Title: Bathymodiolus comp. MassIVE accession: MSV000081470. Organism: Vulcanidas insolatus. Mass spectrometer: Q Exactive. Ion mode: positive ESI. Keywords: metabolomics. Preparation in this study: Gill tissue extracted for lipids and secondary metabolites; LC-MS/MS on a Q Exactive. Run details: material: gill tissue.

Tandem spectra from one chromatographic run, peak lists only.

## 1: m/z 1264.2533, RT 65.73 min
- 643.749,100
- 617.769,93
- 661.759,46
- 641.751,46
- 615.771,44
- 635.756,43
- 642.751,41
- 521.849,41
- 609.777,41
- 616.772,38
- 523.849,38
- 146.982,31
- 659.761,22
- 517.854,22
- 660.763,22
- 653.767,21
- 476.314,18
- 597.484,16
- 522.851,15
- 184.073,15
- 104.107,15
- 525.845,14
- 576.669,13
- 644.752,11
- 618.774,11
- 515.857,11
- 633.761,11
- 504.345,10

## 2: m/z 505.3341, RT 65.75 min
- 505.338,100
- 86.097,42
- 445.272,12
- 163.015,10
- 125.000,7
- 446.275,5
- 181.026,4
- 184.073,3
- 87.100,3
- 95.086,2
- 71.074,2
- 83.086,2
- 81.070,1

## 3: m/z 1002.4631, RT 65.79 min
- 146.982,100
- 597.485,57
- 86.097,33
- 575.504,29
- 721.477,11
- 598.489,10
- 476.314,5
- 576.505,5
- 780.555,4
- 81.070,4
- 439.222,4
- 71.074,3
- 97.102,3
- 95.086,3
- 83.086,3

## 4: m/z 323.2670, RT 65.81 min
- 262.214,100
- 294.836,34
- 323.266,14
- 263.218,8
- 59.050,5
- 232.835,5
- 295.837,4
- 308.244,4
- 264.229,4

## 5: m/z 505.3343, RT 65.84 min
- 505.337,100
- 86.097,38
- 445.271,10
- 163.015,9
- 125.000,6
- 446.275,5
- 181.026,4
- 184.073,3
- 87.100,2
- 71.074,2
- 95.086,2
- 338.802,1
- 340.799,1
- 83.086,1
- 109.101,1
- 69.071,1

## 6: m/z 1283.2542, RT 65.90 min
- 639.752,100
- 613.773,83
- 657.763,41
- 519.852,31
- 611.775,27
- 521.850,26
- 637.755,23
- 146.982,21
- 638.755,18
- 517.854,17
- 612.777,16
- 640.754,12
- 655.767,11
- 572.674,11
- 656.766,10
- 614.779,10
- 520.854,9
- 184.073,8
- 598.690,7
- 597.483,7
- 104.107,6
- 658.762,6
- 476.313,6
- 518.854,6
- 570.675,5
- 442.768,4
- 544.680,4
- 526.328,4

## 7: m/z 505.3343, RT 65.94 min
- 505.337,100
- 86.097,33
- 445.272,9
- 163.016,9
- 125.000,6
- 446.275,4
- 181.026,3
- 184.073,3
- 87.100,2
- 71.074,2
- 95.086,2
- 338.801,1
- 81.071,1
- 109.102,1
- 340.800,1
- 342.797,1
- 83.086,1
- 69.071,1

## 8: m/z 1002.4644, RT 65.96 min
- 146.982,100
- 597.486,58
- 86.097,37
- 575.504,30
- 598.487,10
- 721.479,9
- 576.507,5
- 439.223,4
- 95.086,4
- 476.312,4
- 83.086,4
- 97.102,4
- 729.478,3
- 780.549,3
- 71.074,3

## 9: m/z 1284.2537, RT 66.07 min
- 639.752,100
- 613.773,93
- 657.762,46
- 519.852,37
- 611.774,29
- 521.850,27
- 637.754,26
- 638.755,21
- 517.853,20
- 612.777,20
- 572.673,14
- 640.755,11
- 655.765,11
- 614.774,11
- 146.982,10
- 520.852,10
- 656.767,9
- 598.690,7
- 104.108,6
- 570.676,6
- 442.769,6
- 184.074,6
- 526.328,5
- 544.679,5
- 518.852,5
- 658.762,5
- 444.766,5
- 621.483,4

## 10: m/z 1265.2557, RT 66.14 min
- 637.754,100
- 611.775,96
- 645.747,56
- 619.769,50
- 519.852,49
- 146.982,45
- 655.766,40
- 643.750,39
- 617.770,38
- 644.750,36
- 517.854,36
- 523.848,35
- 609.777,35
- 635.759,32
- 618.772,27
- 663.759,25
- 184.073,21
- 621.483,21
- 104.107,19
- 515.857,18
- 525.846,17
- 661.760,17
- 570.678,17
- 526.336,16
- 476.316,15
- 662.760,15
- 653.768,14
- 607.784,14

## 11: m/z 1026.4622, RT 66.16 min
- 621.485,100
- 146.982,68
- 86.097,32
- 622.490,21
- 599.504,10
- 745.477,10
- 313.273,7
- 476.312,4
- 184.073,4
- 95.086,4
- 81.070,3
- 526.330,3
- 104.107,3

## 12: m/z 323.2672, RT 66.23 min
- 262.214,100
- 294.836,32
- 323.266,15
- 263.218,7
- 232.836,5
- 59.050,5
- 295.837,5
- 264.230,4
- 308.244,4
- 250.846,3

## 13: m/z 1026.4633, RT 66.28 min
- 621.485,100
- 146.982,72
- 86.097,37
- 622.488,20
- 599.503,13
- 745.474,8
- 313.274,7
- 184.073,5
- 526.329,5
- 489.239,5
- 476.313,4
- 71.074,4
- 600.504,3

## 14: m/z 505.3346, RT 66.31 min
- 505.338,100
- 86.097,43
- 445.272,11
- 163.015,10
- 125.000,6
- 446.275,5
- 181.026,5
- 184.073,3
- 87.100,3
- 95.086,2
- 71.074,2
- 340.798,2
- 81.071,2
- 69.071,1
- 338.801,1

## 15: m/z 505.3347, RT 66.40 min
- 505.339,100
- 86.097,55
- 445.272,14
- 163.016,14
- 125.000,9
- 446.275,6
- 181.026,6
- 184.073,4
- 87.100,4
- 95.086,3
- 71.074,3
- 69.071,2
- 83.086,2
- 97.102,2

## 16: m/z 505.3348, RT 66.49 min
- 505.339,100
- 86.097,56
- 445.272,15
- 163.015,15
- 125.000,10
- 446.275,7
- 181.026,6
- 184.073,4
- 87.100,3
- 71.074,3
- 95.086,2
- 83.086,2
- 69.071,2

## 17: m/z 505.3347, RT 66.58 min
- 505.339,100
- 86.097,58
- 163.015,15
- 445.272,14
- 125.000,9
- 181.026,7
- 446.275,7
- 184.073,4
- 447.286,4
- 87.100,3
- 71.074,3
- 95.086,2
- 83.086,2

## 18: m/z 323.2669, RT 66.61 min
- 262.214,100
- 294.836,30
- 323.265,14
- 263.218,8
- 308.244,5
- 232.836,5
- 59.050,5
- 295.838,4
- 239.095,4
- 264.230,3

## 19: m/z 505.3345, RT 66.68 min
- 505.338,100
- 86.097,56
- 163.015,14
- 445.272,12
- 125.000,9
- 181.026,7
- 446.275,6
- 447.286,4
- 184.073,4
- 87.100,3
- 95.086,2
- 71.074,2

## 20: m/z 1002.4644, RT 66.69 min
- 146.982,100
- 597.485,77
- 86.097,39
- 575.504,24
- 598.486,12
- 721.475,10
- 621.488,6
- 95.086,4
- 780.548,4
- 647.500,3
- 576.507,3
- 184.074,3
- 83.086,3

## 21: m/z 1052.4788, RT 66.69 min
- 146.982,100
- 647.500,92
- 86.097,45
- 625.520,21
- 648.506,16
- 597.485,14
- 771.492,8
- 184.073,7
- 526.330,6
- 489.237,5
- 621.487,5
- 598.488,5
- 721.474,4
- 575.505,4
- 104.107,4
- 626.521,4
- 95.086,4
- 780.544,3
- 90.977,3

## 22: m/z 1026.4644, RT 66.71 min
- 621.485,100
- 146.982,71
- 86.097,40
- 622.491,21
- 599.504,10
- 745.478,10
- 341.305,6
- 184.074,5
- 504.344,4
- 647.500,4
- 95.086,4
- 526.332,4
- 313.274,4
- 104.108,3
- 71.074,3
- 600.504,3
- 461.207,3

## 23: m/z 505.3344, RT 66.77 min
- 505.338,100
- 86.097,47
- 163.015,12
- 445.271,10
- 125.000,8
- 181.026,6
- 446.275,5
- 447.287,4
- 184.073,4
- 87.100,3
- 71.074,2
- 95.086,2
- 81.070,2
- 69.071,1
- 83.086,1

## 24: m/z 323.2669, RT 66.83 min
- 262.214,100
- 294.836,26
- 323.266,14
- 263.217,9
- 59.050,5
- 308.243,4
- 232.836,4
- 264.230,4

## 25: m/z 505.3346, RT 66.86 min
- 505.338,100
- 86.097,50
- 163.015,13
- 445.271,12
- 125.000,8
- 181.026,6
- 446.275,6
- 184.073,4
- 447.286,4
- 87.100,3
- 71.074,2
- 95.086,2
- 340.798,2
- 81.071,2
- 83.086,2
- 109.101,2

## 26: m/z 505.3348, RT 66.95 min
- 505.339,100
- 86.097,56
- 445.272,14
- 163.016,14
- 125.000,10
- 446.275,7
- 181.026,6
- 184.073,4
- 87.100,4
- 71.074,2
- 95.086,2
- 447.285,2
- 83.086,2
- 81.071,2

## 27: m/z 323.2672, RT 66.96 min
- 262.214,100
- 294.836,28
- 323.266,15
- 263.218,8
- 308.243,5
- 59.050,5
- 232.835,4
- 264.229,4
- 295.836,3

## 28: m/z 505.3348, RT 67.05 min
- 505.338,100
- 86.097,52
- 445.272,14
- 163.015,13
- 125.000,9
- 446.275,6
- 181.026,6
- 184.073,4
- 87.100,3
- 95.086,2
- 71.074,2
- 69.071,2
- 447.285,2
- 83.086,2
- 97.102,2

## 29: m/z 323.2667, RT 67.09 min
- 262.214,100
- 294.836,27
- 323.265,15
- 263.217,7
- 232.836,5
- 59.050,5
- 264.230,4
- 308.243,4
- 295.837,3

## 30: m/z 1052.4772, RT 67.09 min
- 647.500,100
- 146.982,80
- 86.097,36
- 648.503,17
- 625.519,12
- 771.494,8
- 184.074,5
- 339.290,5
- 597.486,4
- 585.485,4
- 489.238,3

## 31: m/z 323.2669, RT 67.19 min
- 262.214,100
- 294.836,25
- 323.266,15
- 263.217,9
- 59.050,5
- 308.243,4
- 232.835,4
- 264.230,4
- 295.836,3

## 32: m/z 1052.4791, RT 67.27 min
- 647.501,100
- 146.982,80
- 86.097,38
- 648.505,18
- 625.520,10
- 771.490,8
- 184.073,6
- 367.320,4
- 530.362,4
- 104.108,4
- 95.086,4
- 623.499,4

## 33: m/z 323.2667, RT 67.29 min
- 262.214,100
- 294.835,25
- 323.266,14
- 263.217,8
- 308.244,5
- 232.835,5
- 59.050,4
- 264.229,4
- 295.836,3

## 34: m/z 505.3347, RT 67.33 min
- 505.337,100
- 86.097,27
- 445.272,7
- 163.015,6
- 125.000,5
- 181.026,3
- 446.275,3
- 184.073,2
- 87.100,1
- 95.086,1
- 81.071,1
- 338.801,1
- 83.086,1
- 71.074,1
- 69.071,1
- 67.055,1
- 340.799,1
- 109.102,1

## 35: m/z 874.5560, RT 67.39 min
- 623.500,100
- 146.982,93
- 86.097,45
- 601.520,21
- 624.505,21
- 747.493,13
- 311.258,9
- 530.358,8
- 476.314,6
- 602.517,5
- 184.074,5
- 95.086,5
- 81.070,5
- 806.570,4
- 71.074,4
- 97.102,4
- 104.107,4
- 83.086,4
- 69.071,4
- 493.269,3
- 291.992,3
- 181.026,3

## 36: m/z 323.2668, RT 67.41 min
- 262.214,100
- 294.836,22
- 323.265,14
- 263.218,8
- 308.244,5
- 59.050,5
- 264.230,4
- 295.836,4
- 232.835,4

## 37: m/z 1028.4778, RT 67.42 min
- 146.982,100
- 623.500,98
- 86.097,38
- 601.519,22
- 624.504,17
- 311.258,12
- 747.493,12
- 806.568,5
- 81.070,4
- 493.268,4
- 621.485,4
- 95.086,3
- 476.313,3
- 602.523,3

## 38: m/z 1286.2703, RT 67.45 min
- 639.752,100
- 613.774,82
- 657.763,44
- 519.852,34
- 637.754,29
- 611.775,26
- 521.850,24
- 638.756,22
- 530.361,22
- 517.854,19
- 612.778,18
- 476.313,15
- 146.982,15
- 572.674,13
- 655.765,13
- 656.767,13
- 640.752,11
- 104.107,10
- 614.778,10
- 520.853,9
- 184.073,9
- 531.365,8
- 623.498,7
- 598.690,7
- 442.768,6
- 502.329,6
- 658.768,5
- 248.002,5

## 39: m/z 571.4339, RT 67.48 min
- 486.368,100
- 471.344,30
- 487.372,16
- 571.434,9
- 472.348,4
- 175.073,3

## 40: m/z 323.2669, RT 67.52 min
- 262.214,100
- 294.836,25
- 323.266,15
- 263.218,8
- 264.230,5
- 232.835,4
- 59.050,4
- 308.243,4
- 295.837,3

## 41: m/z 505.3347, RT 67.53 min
- 505.336,100
- 86.097,21
- 445.271,6
- 163.015,5
- 125.000,4
- 181.026,3
- 446.275,2
- 184.073,2
- 87.100,1
- 338.800,1
- 342.797,1
- 95.086,1
- 340.799,1
- 81.070,1
- 71.074,1
- 83.086,1
- 97.102,1
- 69.070,1
- 364.782,1
- 109.101,1
- 90.977,1
- 57.071,1
- 274.873,1

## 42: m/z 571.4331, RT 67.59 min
- 486.368,100
- 471.345,32
- 487.372,17
- 571.433,9
- 472.348,4
- 175.073,4

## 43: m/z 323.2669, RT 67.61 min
- 262.214,100
- 294.836,23
- 323.265,13
- 263.218,8
- 308.243,5
- 264.229,4
- 232.835,3
- 59.050,3

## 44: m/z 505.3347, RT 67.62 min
- 505.336,100
- 86.097,21
- 163.015,5
- 445.272,5
- 125.000,3
- 446.275,3
- 181.026,2
- 184.073,2
- 87.100,1
- 340.799,1
- 338.801,1
- 342.796,1
- 95.086,1
- 71.074,1
- 81.070,1
- 90.977,1
- 109.102,1
- 83.086,1
- 97.102,1
- 69.070,1
- 364.781,1

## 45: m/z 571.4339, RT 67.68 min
- 486.368,100
- 471.344,31
- 487.372,15
- 571.433,8
- 472.347,4
- 175.073,4
- 59.050,3

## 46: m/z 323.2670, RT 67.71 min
- 262.214,100
- 294.836,22
- 323.266,15
- 263.218,8
- 308.244,4
- 264.230,4
- 59.050,4
- 232.836,3

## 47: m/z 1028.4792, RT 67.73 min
- 146.982,100
- 623.501,87
- 86.097,34
- 601.519,21
- 624.504,16
- 311.258,11
- 747.492,10
- 184.073,6
- 621.484,5
- 602.523,4
- 81.070,4
- 806.563,4
- 493.268,3

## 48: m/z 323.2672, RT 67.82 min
- 262.214,100
- 294.836,19
- 323.266,14
- 263.218,9
- 308.243,4
- 264.230,4
- 59.050,3
- 232.835,3

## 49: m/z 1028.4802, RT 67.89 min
- 146.982,100
- 623.501,90
- 86.097,34
- 601.520,24
- 624.504,19
- 747.493,11
- 311.257,7
- 621.481,6
- 602.521,5
- 184.073,5
- 81.071,4
- 806.562,4
- 493.269,3

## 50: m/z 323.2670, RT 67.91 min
- 262.214,100
- 294.836,19
- 323.266,15
- 263.218,8
- 308.244,5
- 264.230,4
- 232.836,3
- 59.050,3

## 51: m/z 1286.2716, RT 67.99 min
- 639.752,100
- 613.773,90
- 657.763,47
- 519.852,33
- 521.850,30
- 637.755,29
- 611.773,27
- 638.756,23
- 517.853,21
- 612.777,16
- 146.982,14
- 572.674,14
- 614.776,12
- 655.763,12
- 640.753,12
- 520.852,11
- 656.768,9
- 623.503,8
- 598.692,8
- 104.108,7
- 658.764,6
- 528.346,6
- 442.768,6
- 518.855,5
- 184.073,5
- 615.778,5
- 641.752,5
- 544.681,4
